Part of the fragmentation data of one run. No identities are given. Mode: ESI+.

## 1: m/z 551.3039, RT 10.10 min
strong (>30%): 549.3370 551.3017
medium (5-30%): 176.1093 203.1531 258.1483 371.1087 461.2701 475.2211 491.2442 492.2476 493.2593 505.2580 506.2654 521.2843

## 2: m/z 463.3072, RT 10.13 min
strong (>30%): 463.3036
medium (5-30%): 120.0829 135.0870 161.1215 169.1650 235.2197 270.2102 379.9173 382.3094 420.7592 460.3416 460.8494 461.3499 461.7922

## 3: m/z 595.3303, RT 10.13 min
strong (>30%): 595.3262
medium (5-30%): 421.2390 422.2359 522.2947 567.2995 593.2733
weak (<5%): 149.1129 223.1178 476.2556 479.2449 535.3245 566.2892 568.3048 569.3036

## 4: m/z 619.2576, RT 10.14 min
strong (>30%): 476.2176 485.2331 500.2192 515.2433 531.2390 545.2174 549.2486 550.2561 551.2629 559.2346 605.2749 617.2395 619.2535
medium (5-30%): 499.2107

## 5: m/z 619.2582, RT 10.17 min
strong (>30%): 500.2175 545.2172 617.2403 619.2532
medium (5-30%): 498.2044 499.2120 501.2262 502.2309 531.2376 546.2208 550.2577 551.2635 559.2326 605.2744

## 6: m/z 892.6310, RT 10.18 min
strong (>30%): 535.3244
medium (5-30%): 380.2913 383.2550 517.3135 518.3170 536.3283 537.3292
weak (<5%): 381.2966 384.2616 537.3931 538.3925

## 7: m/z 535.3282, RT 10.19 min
strong (>30%): 533.2542 535.3234
medium (5-30%): 157.0471 254.0743 383.2556 515.2426 516.2437 517.3120
weak (<5%): 357.2792 379.1700 384.2591 500.2193 501.2257 518.3167

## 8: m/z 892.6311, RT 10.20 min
strong (>30%): 535.3234 536.3265
medium (5-30%): 380.2919 383.2535 517.3126 518.3198 533.2526 537.3290 537.3923 538.4001 539.4016 888.5704
weak (<5%): 381.3031 537.1335

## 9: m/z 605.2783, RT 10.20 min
strong (>30%): 533.2597 602.3647 603.2579 603.3843 605.2730
medium (5-30%): 293.1587 474.2365 485.2345 492.3635 529.2263 530.2287 531.2319 532.2363 534.2607

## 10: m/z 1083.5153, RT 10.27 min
strong (>30%): 533.2531 535.2700 536.2750
medium (5-30%): 534.2604 537.2767
weak (<5%): 551.2758

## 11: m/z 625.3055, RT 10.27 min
strong (>30%): 550.2525 581.3046 623.2831 625.3004
medium (5-30%): 433.2928 504.2399 515.2553 549.2836 552.2672 553.2834 579.2519 582.3134 583.3054 605.2716

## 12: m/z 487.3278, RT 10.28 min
strong (>30%): 203.1547 487.3246
medium (5-30%): 105.0697 186.1285 204.1562 229.1693 269.2011
weak (<5%): 119.0866 133.1019 187.1317 270.2051 301.1783 433.3120 485.2870

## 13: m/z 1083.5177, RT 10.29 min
strong (>30%): 535.2701 536.2711
medium (5-30%): 533.2547 534.2538 537.2764
weak (<5%): 1080.6259

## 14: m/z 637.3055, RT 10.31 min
strong (>30%): 637.2997
medium (5-30%): 460.2203 503.2448 515.2458 522.2576 531.2407 532.2427 549.2440 550.2545 551.2573 559.2345 564.2715 605.2726 635.3762

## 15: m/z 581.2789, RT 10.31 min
strong (>30%): 581.2730
medium (5-30%): 263.1703 421.2356 449.2307 476.2112 477.2255 492.2599 493.2591 521.2463 522.2792 549.2460 550.2538 578.2786 579.2894

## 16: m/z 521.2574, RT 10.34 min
strong (>30%): 521.2526
medium (5-30%): 331.2197 405.2054 420.2296 433.2430 434.2471 447.2247 466.7394 475.2557 493.2597 494.2592
weak (<5%): 303.1907 421.2321 448.2260

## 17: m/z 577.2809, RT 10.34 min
strong (>30%): 577.2746
medium (5-30%): 373.1980 420.2264 435.2199 448.2657 449.2314 476.2154 493.2546 521.2081 531.2526 549.2471 550.2553 553.2844 574.3745

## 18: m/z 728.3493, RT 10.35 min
strong (>30%): 634.3149 710.3338 711.3350 728.3445
medium (5-30%): 465.2290 501.2286 502.2312 503.2444 623.3192 635.3176 650.3089 651.3177 652.3195 712.3388

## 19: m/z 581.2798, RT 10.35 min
strong (>30%): 581.2754
medium (5-30%): 476.2175 477.2241 477.2571 492.2500 493.2525 503.2510 522.2553 549.2457 550.2524 551.2576 579.2949
weak (<5%): 449.2287 553.2883

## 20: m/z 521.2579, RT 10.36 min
strong (>30%): 521.2545
medium (5-30%): 264.1214 268.2129 434.2449 448.2220 450.2596 461.2375 462.2279 475.2502 493.2580 494.2567 495.2622 503.2425
weak (<5%): 241.1422

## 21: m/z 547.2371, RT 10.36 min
strong (>30%): 547.2335
medium (5-30%): 105.0673 248.2078 307.0909 475.2546 487.2125 488.2223 491.2507 501.2267 502.2331 503.2370 519.2371 545.2928 545.3829

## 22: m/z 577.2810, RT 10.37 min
strong (>30%): 476.2235 479.2372 492.2513 493.2526 503.2411 549.2485 550.2546 553.2751
medium (5-30%): 107.0880 185.0588 420.2260 461.2654 521.2528 551.2739

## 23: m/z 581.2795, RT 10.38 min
strong (>30%): 581.2760
medium (5-30%): 449.2323 476.2213 477.2266 492.2470 493.2278 507.2774 521.2474 522.2542 549.2488 550.2563 551.2595 553.2814 579.2944

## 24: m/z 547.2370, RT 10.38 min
strong (>30%): 547.2338
medium (5-30%): 105.0710 458.2435 460.2247 473.2073 475.2466 476.2182 487.2087 490.3551 491.2348 501.2263 505.2484 519.2358 545.3911

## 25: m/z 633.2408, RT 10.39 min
strong (>30%): 498.2064 499.2094 500.2184 501.2231 515.2393 531.2413 549.2495 559.2360 633.2386
medium (5-30%): 459.2247 475.2458 485.2292 503.2492 550.2516

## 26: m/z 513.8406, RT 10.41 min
strong (>30%): 513.8362
medium (5-30%): 105.0705 123.0254 181.1139 186.1272 203.1530 204.1622 238.1395 269.2016 301.1779 447.3451 493.3257 495.3438 511.3983

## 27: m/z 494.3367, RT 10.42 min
strong (>30%): 203.1546 494.3321
medium (5-30%): 105.0700 119.0864 186.1292 204.1572 255.1848 269.2012 431.3392
weak (<5%): 133.1011 143.0860 229.1712 270.2072 432.3427

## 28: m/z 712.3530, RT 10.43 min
strong (>30%): 618.3198 634.3194 635.3210 694.3373
medium (5-30%): 473.2276 474.2349 485.2299 487.2498 619.3273 620.3246 663.3163 695.3368 696.3368 712.3480

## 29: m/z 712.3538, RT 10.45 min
strong (>30%): 618.3187 634.3170 694.3377 695.3420
medium (5-30%): 473.2329 515.2399 516.2437 619.3228 635.3187 636.3292 662.3107 696.3393 709.4650 712.3494

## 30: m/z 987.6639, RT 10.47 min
strong (>30%): 493.3257 494.3276
medium (5-30%): 169.1683 227.1500 381.3043 459.3431 461.3511 495.3348 496.3276 544.3785 588.2283 596.2776 953.6897 954.6736

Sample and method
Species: Cyanobacteria
Mass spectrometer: maXis
Preparation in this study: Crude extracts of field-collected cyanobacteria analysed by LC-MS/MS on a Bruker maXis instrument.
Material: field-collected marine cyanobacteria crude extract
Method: maXis LC-MS/MS
Project: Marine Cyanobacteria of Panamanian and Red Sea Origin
